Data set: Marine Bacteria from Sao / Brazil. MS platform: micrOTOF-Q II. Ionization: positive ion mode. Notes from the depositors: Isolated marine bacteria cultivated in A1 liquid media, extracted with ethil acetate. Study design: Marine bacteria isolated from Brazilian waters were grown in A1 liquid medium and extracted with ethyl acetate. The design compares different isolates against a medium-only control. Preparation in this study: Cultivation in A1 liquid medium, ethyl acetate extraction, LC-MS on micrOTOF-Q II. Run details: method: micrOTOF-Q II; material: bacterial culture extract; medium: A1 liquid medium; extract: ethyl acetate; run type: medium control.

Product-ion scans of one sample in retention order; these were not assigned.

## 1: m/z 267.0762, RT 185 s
94.042 32
105.043 40
109.071 36
110.042 67
119.036 301
120.036 78
136.058 999
137.046 148
138.056 32
150.081 41
267.078 122

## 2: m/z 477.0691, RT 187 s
114.057 186
136.063 182
151.074 198
162.087 163
249.119 186
259.050 163
263.059 198
267.078 353
280.108 242
282.117 226
293.085 163
304.046 163
325.310 163
327.057 163
381.087 999
382.102 270
392.055 266
404.118 274

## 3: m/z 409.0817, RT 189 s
97.022 99
99.088 125
107.047 193
110.068 99
111.063 110
125.069 99
131.969 138
166.086 108
255.006 288
268.045 138
273.016 191
296.036 461
306.042 110
379.165 127
381.090 999
382.087 248
404.112 209
409.081 173

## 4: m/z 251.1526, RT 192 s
93.042 189
94.041 46
95.055 114
108.055 73
110.071 999
111.069 100
119.029 37
121.057 32
133.052 40
251.154 216

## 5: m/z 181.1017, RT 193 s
96.041 423
97.022 500
97.975 261
98.055 999
106.059 510
107.056 521
108.056 402
109.109 684
113.875 282
114.139 228
125.067 185
131.977 467
151.075 423
181.098 380

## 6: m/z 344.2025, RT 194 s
99.087 71
100.007 55
100.109 999
101.110 149
125.068 206
127.041 139
136.055 71
139.054 73
181.097 69
255.008 71
268.839 71
270.096 73
274.934 67
307.046 59
310.102 88
317.020 80
319.035 67
325.282 80

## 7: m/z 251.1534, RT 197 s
93.042 196
94.033 66
95.053 120
99.052 37
100.107 74
107.046 80
109.070 34
110.072 999
111.064 89
119.037 54
134.070 30
135.034 48
136.077 54
151.062 44
223.161 45

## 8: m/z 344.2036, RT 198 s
100.109 999
101.110 204
110.074 55
118.056 39
123.050 48
125.070 42
136.056 53
146.067 36
272.095 35
279.062 36
288.984 56
317.022 150
330.998 43
337.652 39
340.095 36

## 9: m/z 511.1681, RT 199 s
108.053 43
110.067 33
123.078 57
125.054 31
136.063 492
178.072 36
251.121 33
265.126 82
266.117 62
267.078 999
268.100 681
269.088 95
282.118 53
292.013 33
297.107 91
303.054 33
314.147 33
509.241 37

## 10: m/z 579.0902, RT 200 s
267.067 119
288.984 99
315.087 96
323.112 114
326.031 112
332.995 101
334.092 116
334.994 999
335.129 119
335.999 114
336.996 157
376.022 211
399.062 103
407.120 99
424.070 110
455.192 99
467.137 121
535.028 99

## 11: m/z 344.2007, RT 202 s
100.110 999
101.114 119
125.063 49
133.058 34
257.065 33
258.995 32
317.022 179
340.044 60

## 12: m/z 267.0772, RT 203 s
94.037 111
98.056 55
99.038 109
106.049 36
119.032 260
120.063 65
121.072 47
136.060 999
137.044 133
265.119 47
267.074 95

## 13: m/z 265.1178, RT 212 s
81.993 159
95.004 207
95.051 168
107.049 624
108.054 346
114.041 139
121.073 183
121.944 77
123.081 163
124.067 202
132.040 43
133.934 86
135.067 245
136.078 91
147.070 168
150.084 192
234.059 207
263.091 999

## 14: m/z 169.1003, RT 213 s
96.073 403
97.925 78
98.056 999
99.014 35
107.083 52
113.098 81
117.057 100
129.060 30
141.099 70

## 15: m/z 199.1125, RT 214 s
94.067 235
97.060 214
99.036 162
100.073 158
104.047 198
107.061 429
109.078 384
113.093 174
118.057 170
122.077 206
123.115 174
125.072 825
137.100 162
139.076 142
151.084 142
153.108 999
159.126 158
163.081 384

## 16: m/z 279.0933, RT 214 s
94.036 177
102.029 207
107.052 999
108.056 205
109.122 126
111.020 123
113.033 161
119.048 135
120.045 189
122.063 114
123.065 419
144.054 112
150.077 445
164.086 144
187.153 107
220.072 114
261.082 251
279.093 876

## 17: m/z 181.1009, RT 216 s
91.049 159
95.016 176
96.006 100
97.963 94
98.066 97
100.069 122
103.051 131
108.039 148
109.063 151
113.953 174
120.054 80
121.037 37
125.068 999
150.952 100

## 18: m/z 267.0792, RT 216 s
91.052 572
97.030 238
100.107 194
103.048 312
109.078 176
110.076 141
117.067 167
119.035 458
120.044 163
130.062 163
131.086 202
134.057 216
136.061 999
155.059 198
159.106 224
170.041 158
265.108 612
267.083 348

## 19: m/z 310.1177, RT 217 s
74.047 209
96.073 192
98.095 220
107.053 288
113.031 237
119.035 175
123.077 378
136.066 175
145.074 310
175.056 260
257.107 192
269.021 999
273.087 181
275.081 310
276.098 277
287.028 739
292.101 198
293.157 739

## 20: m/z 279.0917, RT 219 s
99.019 41
100.011 59
102.037 55
107.048 334
108.052 54
109.075 36
113.044 39
114.039 41
116.046 33
123.068 69
127.025 35
128.059 36
135.054 89
136.077 39
144.046 33
253.184 47
261.087 128
279.091 999

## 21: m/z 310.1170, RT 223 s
97.016 294
107.049 330
114.041 192
115.045 277
120.082 312
122.063 192
124.054 196
125.093 178
136.068 281
138.045 174
179.082 192
262.074 214
266.052 196
269.036 214
270.046 178
293.159 999
294.154 473
308.115 549

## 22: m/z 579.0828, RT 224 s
268.999 151
315.046 127
317.022 609
332.987 200
334.132 262
334.989 999
335.995 262
336.156 151
336.985 485
337.116 332
338.129 148
340.038 220
352.002 273
353.003 154
376.016 337
467.097 146
543.095 551
544.091 232

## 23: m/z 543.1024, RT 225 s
123.078 103
125.068 86
136.057 405
268.108 453
296.106 270
297.104 999
298.110 542
299.017 164
299.117 313
300.148 354
301.094 115
302.129 156
303.144 149
317.026 410
334.998 119
340.042 118
479.106 112
543.099 789

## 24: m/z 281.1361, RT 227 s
107.042 68
110.062 198
112.081 60
122.070 177
123.075 999
130.068 68
135.055 70
138.087 76
139.034 89
144.108 60
150.077 62
253.177 68
254.173 66
261.077 99
263.111 64
264.074 72
278.070 52
279.093 859

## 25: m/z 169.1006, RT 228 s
94.062 75
96.075 306
97.080 59
97.963 33
98.055 999
99.059 76
99.874 56
107.073 35
109.083 52
120.038 48
121.076 54
124.080 125
125.055 54
125.104 63
141.112 46
154.079 56
169.100 147

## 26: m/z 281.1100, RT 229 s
95.058 77
97.072 106
101.074 61
102.033 57
104.035 52
105.071 79
107.047 127
108.039 73
109.066 49
119.036 73
122.065 130
123.074 445
124.077 145
130.062 67
253.157 62
263.093 59
279.083 335
281.106 999

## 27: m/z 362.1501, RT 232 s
91.054 248
97.062 329
100.069 318
103.050 237
107.057 479
114.088 277
116.069 225
119.039 248
120.079 855
121.025 254
274.102 341
296.131 237
303.096 260
324.153 266
325.091 237
345.144 243
346.082 243
362.150 999

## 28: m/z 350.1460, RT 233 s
97.078 56
107.049 57
120.082 67
122.069 66
127.071 53
130.082 59
134.061 49
162.015 51
236.005 50
250.110 48
269.021 122
276.104 48
310.049 91
329.074 54
332.111 152
335.144 100
337.078 51
350.144 999

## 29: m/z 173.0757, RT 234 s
91.059 89
92.048 64
101.032 99
102.045 977
103.050 999
104.062 61
109.021 158
111.081 54
113.024 80
117.049 78
118.053 101
119.062 71
128.046 300
129.054 207
130.063 624
131.065 129
132.057 106
145.085 102

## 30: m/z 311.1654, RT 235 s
100.077 178
104.059 93
107.045 326
119.033 113
123.082 258
130.071 172
136.060 322
137.061 209
158.058 130
162.058 119
169.096 102
263.175 95
273.125 106
293.162 999
294.158 517
295.176 152
309.130 148
311.162 691

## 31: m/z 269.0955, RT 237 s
94.031 333
100.075 999
103.064 355
105.062 266
107.065 244
109.030 969
110.984 281
111.036 318
123.096 370
130.067 548
131.060 252
133.968 355
136.064 607
137.047 333
138.064 281
141.066 466
199.810 259
252.089 326

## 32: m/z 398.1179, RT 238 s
95.004 196
98.083 236
105.035 241
130.078 236
155.192 201
269.108 241
271.084 834
272.103 268
273.094 250
275.085 214
318.114 219
325.113 232
341.138 205
342.147 250
351.053 201
380.125 553
383.156 223
398.121 999

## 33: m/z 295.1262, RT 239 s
97.026 336
100.074 699
112.070 336
119.038 881
120.079 354
121.048 454
128.046 418
135.052 391
136.055 363
141.063 436
148.049 354
255.007 336
269.106 381
269.221 445
277.115 545
278.089 999
279.141 409
293.144 608

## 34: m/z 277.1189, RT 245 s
99.049 76
104.058 73
105.039 74
107.046 999
109.028 140
111.039 71
116.067 78
117.067 67
121.032 197
122.061 100
123.076 162
125.071 121
130.063 142
136.071 283
251.089 92
259.161 69
261.090 356
277.119 344

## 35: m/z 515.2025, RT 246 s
107.042 43
127.079 42
136.057 105
153.040 44
155.133 49
231.106 46
267.083 43
268.104 296
269.094 999
270.096 204
271.073 61
277.127 82
288.008 48
300.031 42
308.103 42
309.103 42
317.103 43
362.110 43

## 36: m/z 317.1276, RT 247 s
68.015 296
100.070 296
103.073 321
109.034 999
117.063 417
118.060 747
121.087 365
130.067 443
134.054 296
139.081 417
153.080 304
166.089 339
267.818 313
271.108 330
298.087 304
301.056 321
301.131 365
306.121 347

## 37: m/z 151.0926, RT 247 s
106.056 151
107.049 999
108.090 293
109.067 247
119.057 182

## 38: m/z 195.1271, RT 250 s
91.053 310
94.065 396
104.062 77
105.067 422
106.062 999
107.054 370
111.011 293
119.087 353
121.068 758
158.059 181

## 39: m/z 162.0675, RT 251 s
93.036 517
105.074 430
112.018 226
117.039 134
119.930 99
120.054 999
121.049 273
123.945 70
128.054 267

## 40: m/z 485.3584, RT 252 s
102.089 234
125.081 59
136.060 57
139.071 78
197.087 57
277.122 90
278.097 74
301.034 73
305.137 80
320.019 57
333.127 60
346.189 62
364.129 64
375.036 73
398.973 63
440.156 66
462.046 66
485.358 999

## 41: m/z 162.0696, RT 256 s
93.042 157
105.114 32
111.053 51
117.053 52
120.054 999
120.952 47
121.055 204
123.078 49
134.082 88
144.088 80

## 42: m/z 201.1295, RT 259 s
94.057 33
99.051 33
103.047 50
108.058 90
114.082 81
115.048 65
123.078 999
124.080 172
128.104 145
155.074 35

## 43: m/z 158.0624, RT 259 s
91.044 255
103.051 494
111.085 153
130.064 999

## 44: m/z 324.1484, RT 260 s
94.062 378
95.056 824
96.042 427
105.033 378
108.045 456
110.073 999
113.027 408
122.065 737
123.040 427
130.062 805
132.090 689
251.081 466
282.120 427
296.168 485
299.140 408
305.127 495
306.105 398
322.134 475

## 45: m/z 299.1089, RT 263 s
98.098 330
102.102 518
103.054 452
107.058 358
110.070 584
119.026 462
125.064 358
130.058 537
136.062 782
158.055 829
169.117 405
182.065 377
254.104 339
267.123 594
268.107 999
269.078 386
282.125 415
297.121 443

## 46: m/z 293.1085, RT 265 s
96.049 42
97.076 42
103.052 101
112.022 63
123.075 92
124.032 49
130.060 47
132.061 69
136.097 48
213.160 56
223.076 39
252.058 44
262.086 239
263.099 251
264.085 106
267.107 71
276.089 68
293.110 999

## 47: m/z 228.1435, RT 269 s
73.013 77
96.076 270
98.049 264
107.053 131
108.044 98
110.076 98
111.074 62
112.049 124
113.036 434
113.110 267
116.068 194
120.050 75
130.063 230
131.061 79
141.102 999
142.102 153
149.141 71
169.092 104

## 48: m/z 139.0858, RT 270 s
70.965 62
93.040 164
97.127 45
107.055 999
107.958 152
108.063 282
109.079 999
110.090 305
120.038 277
121.077 768
122.066 203

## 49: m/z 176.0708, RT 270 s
90.038 68
93.048 68
102.041 71
103.049 353
104.056 165
105.037 70
107.109 106
128.045 134
129.050 82
130.066 999
131.066 64
133.066 128
149.091 71
158.123 49
159.056 66
159.167 42

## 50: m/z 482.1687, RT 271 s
105.062 234
107.044 468
112.990 266
136.056 287
158.025 207
165.008 271
258.050 229
274.124 229
277.124 425
300.057 340
338.030 213
338.112 213
364.138 255
417.141 255
451.158 367
452.158 420
480.158 244
482.165 999

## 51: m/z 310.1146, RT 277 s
94.032 49
107.040 61
110.065 30
115.037 40
119.035 175
136.061 999
148.062 35
264.111 47
280.131 40
282.150 30
291.138 38
292.140 31
295.102 44
308.129 50
310.110 239

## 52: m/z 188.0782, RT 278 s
87.023 105
91.050 114
95.994 96
97.006 699
99.025 379
104.063 96
106.062 999
107.072 394
112.019 116
116.054 189
130.056 142
138.036 469
139.047 322
140.053 276
152.048 184
154.052 86
170.063 217
171.060 92

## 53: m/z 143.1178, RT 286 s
96.880 45
99.037 266
112.016 344
113.027 999
114.030 240
115.052 311

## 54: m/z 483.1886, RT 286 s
102.090 746
136.057 290
257.093 271
268.032 192
270.038 203
298.094 999
312.061 239
348.066 199
359.121 228
395.135 239
412.146 612
413.151 912
414.150 300
433.150 268
435.149 398
436.181 206
437.165 322
439.188 362

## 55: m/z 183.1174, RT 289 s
92.022 174
94.058 283
95.055 422
96.003 259
96.062 224
98.962 154
103.053 199
106.057 244
107.053 378
108.041 224
109.070 502
110.080 239
113.981 134
121.074 999
123.086 482
137.082 214
139.081 89
147.095 219

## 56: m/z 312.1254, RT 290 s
97.020 266
113.008 277
119.036 404
136.065 999
137.050 427
148.056 583
274.083 277
276.123 283
278.179 294
279.055 421
281.110 266
289.047 606
291.100 277
294.124 560
295.151 341
296.086 439
297.083 300
312.124 941

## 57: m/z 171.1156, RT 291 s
96.056 59
98.093 999
98.968 44
99.102 91
100.072 127
107.082 72
109.059 65
113.035 129
113.959 55
126.034 156
128.059 81
129.075 46
137.056 95
143.133 42

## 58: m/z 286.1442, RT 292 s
96.037 184
100.072 218
105.058 209
109.030 999
110.098 218
119.046 201
122.068 209
127.039 171
130.063 235
141.063 158
156.078 145
161.068 192
253.119 201
256.138 555
267.102 218
268.102 419
269.101 166
271.103 171

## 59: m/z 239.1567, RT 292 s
91.049 327
94.057 252
95.084 212
99.015 164
103.055 999
105.062 561
106.067 234
108.055 265
109.028 203
111.049 234
115.060 521
116.059 177
117.061 199
118.064 239
119.043 172
121.034 186
175.123 186
237.114 221

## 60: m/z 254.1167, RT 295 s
94.058 186
103.051 870
105.066 726
107.057 191
109.026 291
118.075 229
119.050 999
120.055 268
130.062 339
132.041 205
133.080 884
134.061 139
138.051 215
142.064 229
158.064 191
164.090 225
168.090 196
177.041 196

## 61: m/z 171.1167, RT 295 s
98.091 999
99.105 113
100.068 404
103.041 103
104.050 89
108.074 117
111.050 124
117.058 131
126.089 163
128.044 99
139.079 131

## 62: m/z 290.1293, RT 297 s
95.052 592
101.057 310
104.051 253
108.062 281
109.029 500
110.032 281
117.068 350
128.053 350
130.064 999
131.066 580
136.069 666
155.103 264
158.055 287
240.058 281
260.087 327
271.123 413
272.171 281
288.131 287

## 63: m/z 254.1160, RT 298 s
91.048 216
92.049 98
95.007 103
95.058 98
103.055 278
104.062 153
105.068 333
106.072 113
107.062 134
109.045 117
110.075 105
119.048 999
120.050 77
130.070 328
133.068 141
184.899 101
228.098 84
236.104 74

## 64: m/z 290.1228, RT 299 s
94.038 363
99.047 363
100.017 424
107.060 379
109.023 999
111.062 303
118.054 507
128.048 325
129.107 310
130.067 651
138.081 416
146.056 310
159.068 469
174.081 348
264.054 341
272.102 432
273.104 439
288.089 976

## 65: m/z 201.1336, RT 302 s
94.059 465
98.100 415
99.054 544
100.072 455
103.050 653
104.052 485
105.059 406
109.061 425
110.074 435
112.075 455
113.030 999
114.084 702
115.065 603
117.056 702
121.056 564
123.079 485
131.054 435
145.064 475

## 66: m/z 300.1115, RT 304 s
91.052 311
94.053 175
95.044 139
101.861 127
109.060 167
119.039 475
130.074 201
133.044 130
136.067 699
138.034 127
145.074 144
265.099 127
266.070 181
278.113 136
282.104 413
283.106 167
284.105 156
300.111 999

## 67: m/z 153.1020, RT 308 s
107.045 676
121.079 304
123.086 999
135.104 313

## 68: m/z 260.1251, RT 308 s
91.051 427
97.073 155
98.052 135
103.057 542
105.051 135
107.057 933
108.045 187
111.113 145
115.051 158
116.068 164
118.075 177
123.087 158
125.068 595
126.077 135
130.063 999
149.106 122
151.045 118
258.082 168

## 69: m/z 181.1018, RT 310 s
91.049 136
92.052 40
93.063 126
94.063 137
96.043 53
97.963 45
99.037 42
102.044 55
103.057 293
104.057 47
107.048 61
109.068 41
113.959 47
117.055 43
121.065 999
122.073 43
125.098 53
146.813 44

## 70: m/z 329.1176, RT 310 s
97.062 48
98.976 57
109.077 83
110.085 138
114.046 50
118.061 54
119.013 43
121.067 122
123.074 126
124.071 60
175.070 62
271.135 43
281.104 46
282.149 78
300.096 107
309.099 57
313.106 77
329.118 999

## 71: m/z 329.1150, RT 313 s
95.011 33
96.056 97
97.038 35
98.044 37
109.071 27
110.069 168
115.022 42
119.042 29
122.069 123
123.075 202
136.063 42
167.066 29
271.098 28
276.086 54
288.071 26
290.163 26
327.133 73
329.112 999

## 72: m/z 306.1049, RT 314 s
91.048 56
105.056 93
108.042 48
110.066 109
110.987 47
112.031 62
114.065 44
120.067 48
122.069 233
123.079 106
124.080 151
130.058 91
160.081 48
259.172 46
261.098 59
277.115 999
278.110 250
304.125 97

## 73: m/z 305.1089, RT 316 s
94.062 31
97.000 50
105.060 23
113.084 22
121.054 26
122.069 62
123.071 58
124.083 22
128.048 20
171.127 20
186.022 21
260.089 20
277.112 419
279.112 34
288.090 33
289.083 22
303.157 20
305.108 999

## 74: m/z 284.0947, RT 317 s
91.047 41
97.054 44
103.057 81
108.050 46
109.061 34
115.052 53
120.086 39
128.051 82
130.064 999
131.066 64
136.063 42
154.062 37
158.063 160
159.066 72
266.078 60
267.087 446
268.090 133
284.091 104
